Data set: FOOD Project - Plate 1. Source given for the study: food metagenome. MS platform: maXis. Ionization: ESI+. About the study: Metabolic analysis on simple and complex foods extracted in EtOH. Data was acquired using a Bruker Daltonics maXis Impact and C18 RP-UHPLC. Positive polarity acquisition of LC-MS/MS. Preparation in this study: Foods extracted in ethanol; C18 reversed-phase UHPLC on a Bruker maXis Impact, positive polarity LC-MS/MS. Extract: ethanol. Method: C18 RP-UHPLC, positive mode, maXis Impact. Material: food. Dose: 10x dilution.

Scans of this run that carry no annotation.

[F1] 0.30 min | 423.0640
**Main peaks** 203.053, 365.106
**Other peaks** 159.028, 185.042, 186.046, 204.055, 366.109, 367.112

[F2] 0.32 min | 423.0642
**Main peaks** 203.053, 365.105
**Other peaks** 159.028, 185.042, 204.058, 205.059, 366.109, 367.108

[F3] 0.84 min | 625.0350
**Main peaks** 622.029
**Other peaks** 393.970, 413.976, 415.972, 455.987, 475.994, 477.989, 540.006, 541.009, 558.016, 623.032

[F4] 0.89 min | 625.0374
**Main peaks** 622.029
**Other peaks** 393.970, 413.977, 415.972, 455.987, 475.994, 477.989, 540.006, 541.009, 558.017, 623.032

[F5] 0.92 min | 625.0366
**Main peaks** 622.029
**Other peaks** 393.970, 413.976, 415.973, 455.988, 475.993, 477.989, 540.006, 541.008, 558.016, 623.032

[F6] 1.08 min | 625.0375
**Main peaks** 622.029
**Other peaks** 393.971, 413.976, 415.973, 455.986, 475.993, 477.988, 540.006, 541.008, 558.016, 623.032

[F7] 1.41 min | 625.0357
**Main peaks** 622.029
**Other peaks** 331.953, 393.970, 413.977, 415.973, 455.987, 475.993, 477.989, 540.006, 541.008, 558.016, 623.032

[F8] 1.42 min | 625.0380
**Main peaks** 622.029
**Other peaks** 331.953, 393.970, 413.976, 415.973, 455.988, 475.993, 477.990, 540.006, 541.007, 558.016, 623.032

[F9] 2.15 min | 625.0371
**Main peaks** 622.029
**Other peaks** 393.971, 413.977, 415.972, 455.987, 475.993, 477.990, 540.006, 541.008, 558.017, 623.032

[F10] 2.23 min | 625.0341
**Main peaks** 622.029
**Other peaks** 331.953, 393.971, 413.977, 415.972, 455.987, 475.993, 477.989, 540.006, 541.010, 558.016, 623.032

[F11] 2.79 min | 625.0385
**Main peaks** 622.029
**Other peaks** 393.970, 413.976, 415.973, 455.987, 475.993, 477.988, 540.006, 541.010, 558.016, 623.032

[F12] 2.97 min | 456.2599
**Main peaks** 70.065, 110.069, 129.103, 195.113, 213.123, 252.135, 254.160, 301.675, 310.175, 349.193, 350.202
**Other peaks** 176.109, 214.126, 255.163

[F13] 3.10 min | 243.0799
**Main peaks** 140.053, 140.070, 243.080
**Other peaks** 68.048, 85.010, 94.066, 97.010, 98.006, 99.008, 114.055, 141.058, 142.046, 160.043, 172.041

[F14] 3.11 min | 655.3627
**Main peaks** 70.065, 116.069, 141.103, 169.097, 213.122, 270.143, 310.177, 367.198, 407.231, 464.254, 546.807, 617.840
**Other peaks** 195.114, 550.314

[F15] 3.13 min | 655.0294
**Main peaks** 70.066, 116.071, 141.104, 155.078, 169.098, 213.124, 270.143, 310.180, 349.185, 367.199, 368.203, 464.254, 498.283, 617.841

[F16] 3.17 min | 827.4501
**Main peaks** 367.199, 464.252, 498.278, 546.801, 550.304, 561.300, 595.328, 644.359, 827.454
**Other peaks** 547.303, 595.829, 643.858, 658.359, 692.386

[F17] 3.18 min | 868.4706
**Main peaks** 367.198, 382.219, 464.251, 561.303, 868.469
**Other peaks** 414.233, 465.254, 511.785, 588.323, 636.847, 637.348, 685.377, 685.882, 733.907

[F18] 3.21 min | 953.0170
**Main peaks** 367.198, 464.251, 561.304, 953.017
**Other peaks** 368.202, 465.251, 550.310, 551.316, 562.307, 672.367, 720.895, 769.419, 769.923, 817.947

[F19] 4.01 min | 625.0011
**Main peaks** 622.030
**Other peaks** 331.954, 393.971, 413.978, 415.973, 455.987, 475.993, 477.990, 540.007, 541.009, 558.018, 623.032

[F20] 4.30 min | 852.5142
**Main peaks** 852.512
**Other peaks** 807.999

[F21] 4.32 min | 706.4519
**Main peaks** 706.454
**Other peaks** 120.081, 129.101, 644.013

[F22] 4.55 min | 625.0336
**Main peaks** 622.029
**Other peaks** 331.955, 393.970, 413.977, 415.973, 455.987, 475.993, 477.989, 540.006, 541.008, 558.017, 623.032

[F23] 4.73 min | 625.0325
**Main peaks** 622.029
**Other peaks** 331.954, 393.970, 413.977, 415.973, 455.988, 475.994, 477.989, 540.006, 541.009, 558.017, 623.032

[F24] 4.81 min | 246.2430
**Main peaks** 246.244
**Other peaks** 88.075, 102.093, 106.087, 202.218, 228.232, 229.241

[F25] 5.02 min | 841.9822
**Main peaks** 198.124, 226.118, 325.187, 841.982
**Other peaks** 70.066, 86.095, 115.087, 129.101, 183.150, 211.145, 231.118, 282.182, 456.225, 640.355

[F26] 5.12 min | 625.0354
**Main peaks** 622.029
**Other peaks** 393.971, 413.978, 415.973, 455.986, 475.994, 477.990, 540.006, 541.009, 558.017, 623.032

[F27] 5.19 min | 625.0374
**Main peaks** 622.029
**Other peaks** 393.971, 413.975, 415.973, 455.987, 475.995, 477.990, 540.006, 541.009, 558.016, 623.032

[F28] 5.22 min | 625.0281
**Main peaks** 622.029
**Other peaks** 393.970, 413.977, 415.973, 455.987, 475.993, 477.990, 540.006, 541.008, 558.016, 623.032

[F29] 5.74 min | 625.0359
**Main peaks** 622.029
**Other peaks** 331.955, 393.970, 413.977, 415.972, 455.988, 475.993, 477.989, 540.005, 541.009, 558.016, 623.032

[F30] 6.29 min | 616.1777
**Main peaks** 540.006, 616.176
**Other peaks** 283.019, 337.273, 413.972, 415.977, 455.985, 477.989, 555.163, 557.161, 558.018, 558.163, 559.165, 614.179

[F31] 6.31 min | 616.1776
**Main peaks** 557.165, 616.175
**Other peaks** 269.938, 361.278, 393.971, 413.976, 415.974, 455.996, 475.994, 477.992, 540.006, 558.015, 558.166, 614.186

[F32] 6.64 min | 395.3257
**Main peaks** 351.302, 395.328
**Other peaks** 85.028, 293.293, 305.300, 333.286, 334.296, 352.303, 353.309, 379.313

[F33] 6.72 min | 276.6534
**Main peaks** 104.105, 112.991, 125.000, 136.930, 180.958, 184.073, 198.968, 216.979, 274.279
**Other peaks** 131.002, 154.941, 162.948, 172.950, 210.972

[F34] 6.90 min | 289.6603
**Main peaks** 104.105, 112.991, 180.960, 184.074, 214.942, 256.004
**Other peaks** 86.096, 125.002, 131.003, 154.940, 172.953, 196.930, 216.976, 274.013

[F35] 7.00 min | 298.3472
**Main peaks** 298.348
**Other peaks** 131.002, 158.191, 159.193, 186.223

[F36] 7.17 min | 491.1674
**Main peaks** 491.167
**Other peaks** 150.027, 184.077

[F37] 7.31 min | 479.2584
**Main peaks** 341.305, 479.262
**Other peaks** 310.311, 337.275, 342.316

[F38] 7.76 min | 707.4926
**Main peaks** 707.493
**Other peaks** 184.071

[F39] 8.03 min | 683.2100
**Main peaks** 683.211
**Other peaks** 663.235

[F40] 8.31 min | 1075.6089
**Main peaks** 1075.616
**Other peaks** 273.184, 291.196, 713.427, 1039.639, 1040.631, 1072.666

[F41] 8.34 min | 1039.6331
**Main peaks** 1039.634
**Other peaks** 123.081, 140.065, 291.200, 713.426, 714.435, 806.572

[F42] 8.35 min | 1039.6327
**Main peaks** 1039.634
**Other peaks** 107.052, 123.080, 161.093, 219.140, 273.185, 291.195, 292.195, 349.200, 365.236, 713.429, 714.421, 715.425, 807.579

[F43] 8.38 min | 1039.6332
**Main peaks** 1039.635
**Other peaks** 109.066, 123.080, 127.074, 273.182, 274.188, 291.195, 292.198, 349.200, 713.423, 714.430, 715.434, 1035.684, 1036.675

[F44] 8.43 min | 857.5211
**Main peaks** 283.019, 857.522
**Other peaks** 203.054, 284.024, 285.025, 301.024, 415.225, 575.505, 576.506, 577.512, 597.483, 598.484, 599.507, 600.513

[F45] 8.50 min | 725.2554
**Main peaks** 725.255
**Other peaks** 184.074, 306.281, 313.274, 337.273, 711.482

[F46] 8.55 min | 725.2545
**Main peaks** 725.260
**Other peaks** 306.282, 308.295, 313.276, 337.274, 711.499

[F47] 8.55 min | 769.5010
**Main peaks** 184.073, 433.234, 457.232, 769.500
**Other peaks** 195.002, 313.274, 337.273, 339.286, 380.207, 415.222, 434.239, 439.220, 458.232, 599.502

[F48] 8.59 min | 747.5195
**Main peaks** 184.074, 313.275, 337.275, 603.534
**Other peaks** 185.076, 306.280, 307.286, 308.292, 309.297, 314.280, 338.276, 339.292, 604.541, 711.497

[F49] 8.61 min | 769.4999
**Main peaks** 184.074, 433.232, 457.234, 769.501
**Other peaks** 195.003, 313.273, 337.272, 338.276, 415.224, 434.236, 457.181, 458.240, 599.503, 629.548

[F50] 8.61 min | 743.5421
**Main peaks** 184.073, 306.279, 307.284, 308.296, 313.273, 337.274, 603.539
**Other peaks** 309.299, 338.276, 339.289, 433.231, 434.238, 435.237, 604.539

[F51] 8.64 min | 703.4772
**Main peaks** 703.475
**Other peaks** 184.076, 335.221, 336.219, 391.247, 392.249, 701.486

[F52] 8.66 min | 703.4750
**Main peaks** 703.476
**Other peaks** 149.024, 184.076, 199.075, 217.089, 235.098, 335.223, 391.248, 401.125, 402.122, 701.480

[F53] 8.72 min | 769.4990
**Main peaks** 184.073, 337.274, 433.233, 457.232, 769.502
**Other peaks** 195.003, 313.280, 415.220, 434.237, 439.221, 458.234, 459.249, 599.507, 629.547

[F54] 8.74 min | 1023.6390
**Main peaks** 1023.640
**Other peaks** 107.085, 149.100, 291.193, 349.198, 697.430, 713.358, 713.426, 714.434, 858.503, 879.497, 880.510

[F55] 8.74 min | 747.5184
**Main peaks** 184.073, 313.275, 337.272, 603.535
**Other peaks** 185.075, 263.238, 306.279, 307.281, 308.291, 309.298, 314.278, 338.278, 575.504, 604.544

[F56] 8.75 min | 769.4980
**Main peaks** 184.074, 433.233, 457.232, 769.501
**Other peaks** 120.966, 195.001, 313.272, 337.276, 338.274, 415.222, 434.237, 458.240, 459.243, 599.505

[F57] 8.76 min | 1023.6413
**Main peaks** 1023.640
**Other peaks** 95.084, 273.179, 291.197, 292.200, 349.200, 697.433, 698.434, 713.422, 857.528, 880.477

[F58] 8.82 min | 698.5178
**Main peaks** 306.278, 599.503
**Other peaks** 125.095, 291.195, 307.285, 355.287

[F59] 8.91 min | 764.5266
**Main peaks** 184.072, 313.275, 337.277, 457.234, 459.251
**Other peaks** 185.076, 186.078, 195.004, 338.276, 433.235, 458.235, 460.253, 761.489, 764.525

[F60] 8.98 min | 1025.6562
**Main peaks** 1025.655
**Other peaks** 219.140, 283.018, 291.196, 349.197, 699.441, 700.442, 713.414, 714.428, 1021.696, 1022.717

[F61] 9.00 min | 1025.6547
**Main peaks** 1025.655
**Other peaks** 119.084, 123.081, 273.194, 277.220, 283.016, 291.194, 349.195, 699.442, 700.452, 713.424, 714.417, 1021.709, 1022.711

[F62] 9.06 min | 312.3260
**Main peaks** 312.326
**Other peaks** 88.076

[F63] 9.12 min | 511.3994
**Main peaks** 508.582, 509.585, 511.398
**Other peaks** 508.517

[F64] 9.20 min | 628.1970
**Main peaks** 223.063, 285.008, 299.062, 355.070, 356.073, 359.027, 625.038
**Other peaks** 167.056, 225.046, 281.052, 297.080, 300.062, 357.062, 371.103

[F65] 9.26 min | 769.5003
**Main peaks** 184.073, 433.232, 457.233, 769.499
**Other peaks** 195.003, 313.275, 314.274, 337.275, 415.219, 434.235, 439.224, 458.239, 459.228, 629.553

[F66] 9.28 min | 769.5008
**Main peaks** 184.073, 433.233, 457.233, 769.495
**Other peaks** 195.005, 313.275, 314.275, 337.271, 339.286, 415.219, 434.240, 439.221, 458.240, 629.555

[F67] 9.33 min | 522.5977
**Main peaks** 522.596
**Other peaks** 184.070, 381.330, 520.582

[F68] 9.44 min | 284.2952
**Main peaks** 284.296
**Other peaks** 83.086, 84.081, 95.086, 201.045, 210.887, 228.897, 233.900, 256.891, 266.282

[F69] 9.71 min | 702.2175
**Main peaks** 223.064, 285.010, 299.060, 355.069, 356.067, 359.030, 371.103
**Other peaks** 225.041, 297.087, 357.065, 360.029, 372.104, 373.088, 429.090
